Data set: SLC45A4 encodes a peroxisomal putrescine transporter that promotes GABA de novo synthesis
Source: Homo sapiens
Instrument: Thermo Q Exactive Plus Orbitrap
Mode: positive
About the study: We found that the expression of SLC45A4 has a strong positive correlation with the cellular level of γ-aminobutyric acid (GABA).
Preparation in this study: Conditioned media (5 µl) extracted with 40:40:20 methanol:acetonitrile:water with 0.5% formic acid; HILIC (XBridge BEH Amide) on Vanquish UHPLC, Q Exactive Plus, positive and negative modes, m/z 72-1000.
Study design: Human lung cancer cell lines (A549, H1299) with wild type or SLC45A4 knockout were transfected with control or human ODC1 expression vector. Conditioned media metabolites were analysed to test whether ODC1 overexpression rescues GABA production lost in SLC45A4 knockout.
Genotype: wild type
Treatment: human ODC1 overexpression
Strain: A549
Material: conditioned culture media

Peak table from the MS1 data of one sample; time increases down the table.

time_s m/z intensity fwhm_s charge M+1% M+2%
3 280.954 4.3e4 8 - - -
35 393.298 4.0e4 64 - - -
60 242.100 4.6e4 68 - - -
68 574.468 1.8e5 6 - - -
68 630.494 1.5e5 5 1 42 -
68 439.321 1.2e5 6 - - -
68 392.288 1.2e5 8 - - -
68 645.514 7.0e4 5 - - -
68 395.350 5.7e4 4 - - -
69 423.310 8.2e4 5 - - -
69 801.552 4.9e4 4 - - -
69 551.391 4.5e4 3 - - -
69 394.345 1.2e5 7 - - -
69 352.263 7.8e4 4 - - -
69 413.266 6.2e4 6 - - -
69 409.334 5.4e4 4 - - -
69 475.296 4.9e4 4 - - -
69 644.510 1.6e5 6 - - -
69 546.436 1.3e5 6 1 32 -
69 428.301 1.2e5 10 - - -
69 473.317 1.1e5 5 - - -
69 282.222 1.0e5 5 - - -
69 391.107 9.3e4 5 - - -
69 492.297 8.1e4 6 - - -
69 560.452 7.7e4 6 - - -
69 543.343 7.5e4 6 - - -
69 575.471 7.3e4 5 - - -
69 696.475 6.9e4 7 - - -
69 708.513 6.5e4 2 - - -
69 554.906 6.3e4 8 - - -
69 414.183 6.0e4 5 - - -
69 425.363 5.5e4 3 - - -
69 511.400 5.4e4 3 - - -
69 311.225 5.0e4 3 - - -
69 755.614 4.8e4 3 - - -
69 727.583 4.6e4 3 - - -
69 191.143 4.1e4 3 - - -
70 444.379 2.0e5 7 - - -
70 490.345 1.6e5 4 - - -
70 353.272 9.8e4 5 - - -
70 691.512 9.5e4 4 - - -
70 531.371 9.2e4 6 - - -
70 792.629 8.8e4 6 - - -
70 567.420 7.2e4 5 - - -
70 623.386 6.4e4 4 - - -
70 173.133 5.2e4 2 - - -
70 409.311 4.9e4 3 - - -
70 628.382 4.2e4 42 - - -
70 257.099 1.4e5 90 - - -
70 502.317 1.2e5 6 - - -
70 209.154 1.1e5 6 - - -
70 281.214 9.1e4 7 - - -
70 833.064 5.4e4 4 - - -
70 250.119 7.6e4 6 - - -
70 493.328 6.2e4 5 - - -
70 227.128 6.2e4 9 - - -
70 445.374 5.8e4 3 - - -
71 341.316 9.6e4 5 - - -
71 384.347 7.4e4 6 - - -
71 95.086 4.4e4 7 - - -
71 716.594 2.0e5 6 - - -
71 545.350 1.8e5 5 - - -
71 408.308 1.5e5 6 - - -
71 361.234 1.2e5 3 - - -
71 378.321 9.0e4 5 - - -
71 414.215 8.1e4 6 - - -
71 198.185 8.0e4 12 - - -
71 810.549 7.5e4 5 2 102 -
71 603.404 6.3e4 4 - - -
71 793.632 6.2e4 6 - - -
71 509.278 5.4e4 3 - - -
71 604.371 4.7e4 4 - - -
71 685.435 1.4e5 8 1 56 -
71 487.297 9.9e4 5 - - -
71 788.536 8.5e4 5 - - -
71 702.579 7.6e4 7 - - -
71 422.347 7.0e4 7 - - -
71 466.374 6.4e4 4 - - -
71 694.495 6.3e4 7 - - -
71 744.509 6.1e4 4 - - -
71 452.321 6.0e4 7 - - -
71 427.305 5.8e4 5 - - -
72 394.316 2.0e5 6 - - -
72 350.290 1.9e5 6 - - -
72 438.343 1.6e5 6 - - -
72 383.279 1.3e5 6 - - -
72 766.524 8.0e4 7 2 58 -
72 526.432 7.7e4 6 - - -
72 475.364 7.4e4 4 - - -
72 227.201 6.6e4 6 - - -
72 719.542 6.1e4 5 - - -
72 707.490 6.1e4 3 - - -
72 510.401 5.4e4 3 - - -
72 472.327 5.2e4 6 - - -
72 424.363 4.6e4 8 - - -
72 91.055 4.5e4 4 - - -
72 449.287 1.3e5 5 - - -
72 438.379 9.4e4 8 - - -
72 446.254 6.9e4 5 - - -
72 458.347 6.2e4 6 - - -
72 394.353 5.6e4 4 - - -
72 405.261 1.6e5 5 - - -
72 482.369 1.4e5 6 - - -
72 460.270 1.2e5 6 - - -
72 482.405 9.6e4 7 - - -
72 350.326 8.5e4 11 - - -
72 502.374 8.4e4 5 - - -
72 590.426 8.1e4 4 - - -
72 537.340 7.5e4 4 - - -
72 698.469 6.6e4 5 - - -
72 355.246 6.6e4 5 - - -
72 463.364 6.4e4 4 - - -
72 789.038 6.0e4 4 - - -
72 453.168 5.9e4 5 - - -
72 750.496 5.4e4 3 - - -
72 546.353 5.2e4 6 - - -
73 728.605 1.3e5 7 1 46 -
73 526.395 1.2e5 5 - - -
73 493.312 1.1e5 4 - - -
73 546.401 8.0e4 5 - - -
73 832.561 6.8e4 5 - - -
73 742.494 5.8e4 7 - - -
73 468.390 5.8e4 5 - - -
73 454.291 5.4e4 4 - - -
73 395.319 4.4e4 2 - - -
73 393.039 4.4e4 3 - - -
73 449.349 2.0e5 7 - - -
73 702.499 1.1e5 5 - - -
73 570.421 1.0e5 5 - - -
73 614.447 9.6e4 6 - - -
73 512.416 6.9e4 4 - - -
73 409.281 6.6e4 7 - - -
73 634.453 5.4e4 4 - - -
73 229.199 5.2e4 7 - - -
73 654.443 4.4e4 3 - - -
73 301.205 4.2e4 5 - - -
74 884.593 1.1e5 5 - - -
74 658.475 1.1e5 4 - - -
74 790.552 8.1e4 3 - - -
74 89.116 6.6e4 3 - - -
74 786.520 6.5e4 4 - - -
74 473.829 6.5e4 4 - - -
74 830.546 5.8e4 4 - - -
74 928.620 5.5e4 4 - - -
74 512.343 5.5e4 4 - - -
74 520.333 5.2e4 7 - - -
74 397.306 5.1e4 5 - - -
74 451.314 1.8e5 4 2 49 -
74 429.302 8.5e4 6 - - -
74 368.425 6.1e4 7 - - -
74 341.252 4.4e4 2 - - -
74 224.149 4.3e4 5 - - -
74 746.526 8.2e4 5 - - -
74 490.329 6.6e4 4 - - -
74 113.046 5.7e4 8 - - -
75 406.280 8.1e4 16 - - -
75 495.340 7.1e4 4 - - -
75 468.317 6.8e4 5 - - -
75 885.597 5.4e4 3 - - -
75 363.228 5.4e4 7 - - -
75 517.354 4.5e4 4 - - -
75 473.329 1.2e5 5 - - -
75 316.321 9.6e4 9 - - -
75 312.362 8.9e4 5 - - -
75 534.358 4.6e4 2 - - -
75 138.055 4.4e4 3 - - -
76 284.331 8.6e4 5 - - -
76 250.178 4.4e4 2 - - -
76 293.196 4.2e4 4 - - -
76 187.058 3.9e4 4 - - -
76 287.100 5.8e4 6 - - -
76 98.985 5.3e4 4 - - -
76 218.034 4.1e4 2 - - -
77 86.061 4.2e4 3 - - -
77 226.144 4.2e4 4 - - -
77 179.118 3.9e4 3 - - -
78 587.387 8.5e4 4 - - -
78 667.443 8.4e4 3 2 71 -
78 760.584 6.9e4 5 - - -
78 623.416 5.4e4 2 - - -
78 239.089 4.7e4 8 - - -
78 323.235 4.6e4 4 - - -
78 203.092 4.5e4 5 - - -
78 609.903 9.8e4 5 - - -
78 689.455 9.5e4 4 - - -
78 565.376 7.6e4 2 - - -
78 645.430 7.0e4 3 - - -
78 755.494 6.8e4 5 - - -
78 777.508 6.4e4 4 - - -
78 270.279 4.3e4 3 - - -
78 158.097 3.9e4 5 - - -
79 711.469 7.2e4 5 2 96 -
79 235.118 4.1e4 7 - - -
79 214.253 3.8e4 2 - - -
79 697.453 2.1e5 5 2 77 -
79 719.466 2.0e5 5 2 73 -
79 631.414 1.9e5 4 2 52 -
79 653.427 1.9e5 4 2 86 -
79 763.492 1.4e5 5 2 85 -
79 609.401 1.2e5 4 - - -
